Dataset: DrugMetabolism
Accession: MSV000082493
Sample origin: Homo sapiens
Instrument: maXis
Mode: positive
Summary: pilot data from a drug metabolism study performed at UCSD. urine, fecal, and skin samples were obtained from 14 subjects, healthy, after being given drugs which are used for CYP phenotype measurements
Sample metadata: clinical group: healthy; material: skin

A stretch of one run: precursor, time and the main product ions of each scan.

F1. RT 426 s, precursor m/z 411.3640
above 50% of base peak:
411.3632
5-20%:
157.1004, 391.2682
below 5%:
115.9574, 118.9598, 154.0405, 185.1296, 190.9951, 199.0577, 212.1888, 251.1273, 279.9004, 288.0882, 291.1928, 300.9667, 303.2675, 304.0415, 377.2739, 388.7858, 389.2881, 389.7782, 406.0073

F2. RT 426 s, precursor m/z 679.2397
above 50% of base peak:
337.1039, 365.1373
20-50%:
366.1403
5-20%:
338.1113

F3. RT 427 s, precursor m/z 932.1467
above 50% of base peak:
932.1458
5-20%:
244.1784, 294.1351, 302.2029, 551.5101, 929.6536, 930.1712
below 5%:
157.1042, 177.0725, 264.1763, 350.3086, 360.2539, 389.2434, 447.3137, 468.1885, 505.3335, 593.5123, 624.5448, 698.9702, 868.0174, 921.1571, 928.6412

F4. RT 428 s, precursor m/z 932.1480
above 50% of base peak:
932.1457
5-20%:
244.1681, 929.1612, 930.1539, 930.6465
below 5%:
117.0840, 157.1241, 235.1631, 299.2590, 331.7280, 337.1031, 365.1132, 459.1063, 619.5536, 622.0328, 635.0346, 693.3323, 753.8632, 854.6083, 885.2142, 929.2239, 929.6961

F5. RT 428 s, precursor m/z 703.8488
above 50% of base peak:
365.1356
20-50%:
117.0878
5-20%:
99.0754, 118.0912, 137.1012, 175.1253, 175.1500, 237.0034, 321.0549, 336.1685, 365.0813, 366.1367, 564.1608
below 5%:
115.0704, 133.0791, 165.1162, 173.0885, 331.2244, 355.0753, 426.3282, 632.9589, 657.8837

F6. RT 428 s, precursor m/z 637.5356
above 50% of base peak:
637.5417
5-20%:
81.0223, 115.0763, 117.9589, 138.0588, 150.9947, 183.0951, 195.8019, 213.1841, 268.0856, 281.1059, 298.1393, 325.1974, 326.1823, 337.1241, 394.0852, 437.0449, 575.5368, 612.0106, 623.7741, 633.7683, 634.7493

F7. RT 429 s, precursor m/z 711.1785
above 50% of base peak:
365.1348, 366.1365
20-50%:
108.0821, 117.0910, 175.1308, 215.1531, 367.1406, 707.5804, 708.5776
5-20%:
87.0442, 99.0591, 115.0772, 137.1032, 177.1150, 244.1699, 447.2922, 456.3262, 511.2958, 573.4047, 707.3735, 707.4963, 709.5244

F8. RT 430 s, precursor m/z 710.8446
above 50% of base peak:
365.1352
20-50%:
366.1421
5-20%:
101.0919, 108.0821, 115.0693, 117.0852, 137.1034, 157.1191, 186.1286, 195.1474, 367.1429, 588.8959, 707.5718, 708.5799
below 5%:
175.1338, 176.7848, 253.1904, 263.2020, 337.1074, 337.9124, 360.7532

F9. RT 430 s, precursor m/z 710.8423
above 50% of base peak:
365.1385
20-50%:
366.1418, 707.5863
5-20%:
97.0592, 101.0936, 117.0878, 118.0864, 137.1028, 157.1063, 166.1264, 175.1333, 215.1430, 233.1698, 235.1617, 291.2117, 447.2887, 448.3039, 545.3677, 679.4018, 689.0890, 707.4932, 708.5876

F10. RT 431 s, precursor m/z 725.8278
above 50% of base peak:
725.8309
20-50%:
663.4542
5-20%:
137.0987, 189.1304, 283.0290, 337.1066, 383.1511, 415.7283, 438.2891, 439.2074, 444.2671, 447.2822, 473.2845, 530.8322, 551.3256, 553.8683, 607.3866, 664.4495, 685.4453, 720.3101, 723.5703, 723.6891

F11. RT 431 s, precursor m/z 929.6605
above 50% of base peak:
407.2329, 563.3741, 679.4407
20-50%:
117.0854, 156.9769, 175.1265, 195.0970, 274.1908, 302.2056, 331.2343, 446.1217, 473.0031, 477.3305, 564.3855, 566.4812, 614.3307, 637.4090, 727.9719, 767.1297, 795.5398, 903.8099, 924.4285

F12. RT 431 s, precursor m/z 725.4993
above 50% of base peak:
725.4954
20-50%:
117.0890, 409.2607, 663.4558, 685.4337
5-20%:
213.1100, 214.9878, 215.1469, 231.8061, 233.1707, 292.1583, 321.1121, 365.1426, 383.1434, 438.2840, 447.2997, 495.2633, 551.3189, 607.3848, 621.4288, 664.4587, 720.5352

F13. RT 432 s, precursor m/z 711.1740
above 50% of base peak:
365.1360, 366.1422
20-50%:
99.0760, 108.0812, 117.0864, 175.1341, 215.1493, 273.1798, 456.3184
5-20%:
101.0913, 162.9777, 186.1234, 204.1100, 233.1753, 253.1926, 291.2148, 337.1062, 447.2873, 563.3741, 607.3509, 623.4348, 707.5815

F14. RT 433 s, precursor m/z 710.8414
above 50% of base peak:
365.1359
20-50%:
117.0880, 157.1190, 166.1240, 233.1727, 707.5869
5-20%:
99.0756, 108.0835, 175.1314, 185.1147, 186.1263, 215.1473, 224.1717, 244.1641, 317.8933, 322.2050, 366.1400, 367.1426, 389.2542, 692.2870, 708.5515, 708.5955

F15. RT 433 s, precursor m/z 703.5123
above 50% of base peak:
365.1367
20-50%:
117.0869, 175.1284
5-20%:
83.0813, 101.0904, 108.0824, 115.0700, 137.1002, 157.1203, 166.1275, 176.1395, 184.1194, 224.1695, 233.1759, 237.1464, 350.2656, 366.1862, 522.0281, 523.3879, 658.5179, 700.5842, 701.6623

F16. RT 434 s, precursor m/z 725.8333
above 50% of base peak:
663.4487, 725.8288
20-50%:
607.3904, 664.4513
5-20%:
117.0862, 167.9686, 175.1384, 193.7670, 194.1085, 206.1497, 215.1432, 273.1803, 286.8590, 428.2954, 439.2064, 495.2702, 496.2724, 496.3305, 551.3237, 552.3275, 686.4323, 723.5300

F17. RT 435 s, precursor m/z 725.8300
above 50% of base peak:
725.8333
20-50%:
495.2697, 663.4371
5-20%:
87.0413, 117.0898, 157.1243, 166.1264, 175.1310, 233.1762, 261.1319, 283.2676, 319.1830, 383.1326, 467.3218, 539.2780, 551.3326, 554.3772, 607.3842, 608.3920, 660.0323, 664.4492, 723.8389

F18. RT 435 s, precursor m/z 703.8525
above 50% of base peak:
365.1362
20-50%:
87.0367, 99.0776, 115.0711, 137.1030, 175.1283
5-20%:
79.0611, 108.0813, 117.0889, 195.1508, 204.1510, 233.1759, 268.1633, 291.2093, 305.0009, 363.2485, 366.1419, 367.2715, 378.0617, 483.3552, 586.0550, 679.5010

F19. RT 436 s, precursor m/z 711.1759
above 50% of base peak:
365.1339
20-50%:
108.0809, 117.0863, 366.1317
5-20%:
87.0402, 99.0762, 115.0684, 157.1202, 163.1467, 175.1292, 195.8010, 215.1583, 233.1742, 291.2180, 367.1422, 389.2558, 407.3047, 447.2889, 563.3697, 679.4527, 707.5866, 708.5834

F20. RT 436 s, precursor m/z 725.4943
above 50% of base peak:
725.4943
20-50%:
101.0939, 117.0871, 663.4468, 664.4571, 685.4377
5-20%:
166.1289, 234.1379, 252.1657, 255.1517, 302.2064, 337.1110, 365.1438, 389.2545, 496.3224, 551.3288, 607.3970, 608.3885, 621.4115, 677.4216, 687.4180, 723.8517

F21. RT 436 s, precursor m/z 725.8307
above 50% of base peak:
663.4583, 725.8285
20-50%:
664.4538
5-20%:
87.0387, 117.0857, 175.1279, 204.1534, 233.1735, 271.1423, 291.1661, 363.1333, 417.2470, 438.2878, 444.2557, 495.2593, 551.3388, 563.3739, 607.3909, 608.4006, 665.4667, 685.4408, 723.5775

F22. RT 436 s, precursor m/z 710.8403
above 50% of base peak:
365.1355
20-50%:
137.1022, 166.1264, 175.1292, 186.1224, 215.1452, 366.1392
5-20%:
99.0767, 108.0813, 115.0724, 117.0880, 233.1753, 234.1753, 302.2041, 367.1422, 389.2566, 427.2859, 447.2896, 505.3392, 707.4892, 707.5782, 708.5848

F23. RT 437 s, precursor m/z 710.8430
above 50% of base peak:
365.1345
20-50%:
117.0861, 175.1320, 366.1422
5-20%:
108.0820, 137.1066, 157.1178, 166.1229, 186.1229, 195.1451, 195.8025, 215.1484, 233.1738, 244.1620, 273.1919, 279.2039, 291.2231, 337.2364, 367.1425, 407.3151, 514.3630, 679.4565

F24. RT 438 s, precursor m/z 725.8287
above 50% of base peak:
725.8339
20-50%:
607.3901, 663.4584, 685.4434
5-20%:
117.0909, 170.0531, 175.1313, 186.1228, 213.1193, 232.1130, 233.1756, 262.1893, 303.3011, 337.1074, 495.2603, 496.2563, 505.3264, 551.3323, 608.3859, 664.4729, 686.4323, 723.8400

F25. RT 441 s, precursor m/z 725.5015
above 50% of base peak:
725.5027
20-50%:
175.1319, 495.2628, 663.4538
5-20%:
87.0381, 99.0753, 118.0896, 149.0531, 164.1142, 207.0135, 233.1741, 286.8564, 337.1086, 344.8907, 495.3067, 551.3277, 608.3704, 621.4061, 665.4689, 685.4033, 722.6322, 723.8489

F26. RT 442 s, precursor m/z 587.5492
above 50% of base peak:
587.5560
20-50%:
586.0429
5-20%:
101.0921, 125.9882, 149.0584, 149.1234, 157.9847, 195.1007, 225.9280, 245.9342, 253.0585, 294.9349, 297.0619, 319.0268, 320.9627, 435.1910, 516.3082, 557.9997, 564.0330, 564.9014, 585.5363, 585.9767

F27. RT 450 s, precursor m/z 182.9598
above 50% of base peak:
141.9578, 159.9674
20-50%:
90.9425, 113.9584, 132.9631, 161.9685, 177.9573
5-20%:
100.9356, 108.9499, 114.9535, 116.9722, 117.9782, 125.9569, 130.9613, 140.9595, 141.9329, 142.9651, 143.9610, 148.9775, 171.9657, 177.9765, 179.9771

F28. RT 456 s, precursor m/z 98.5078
above 50% of base peak:
86.9988, 96.0033
5-20%:
77.9925, 85.9998, 90.9427, 97.0057

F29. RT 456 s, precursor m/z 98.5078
above 50% of base peak:
86.9997
20-50%:
96.0053
5-20%:
77.9907, 87.9963, 90.9446, 95.0059, 95.9832
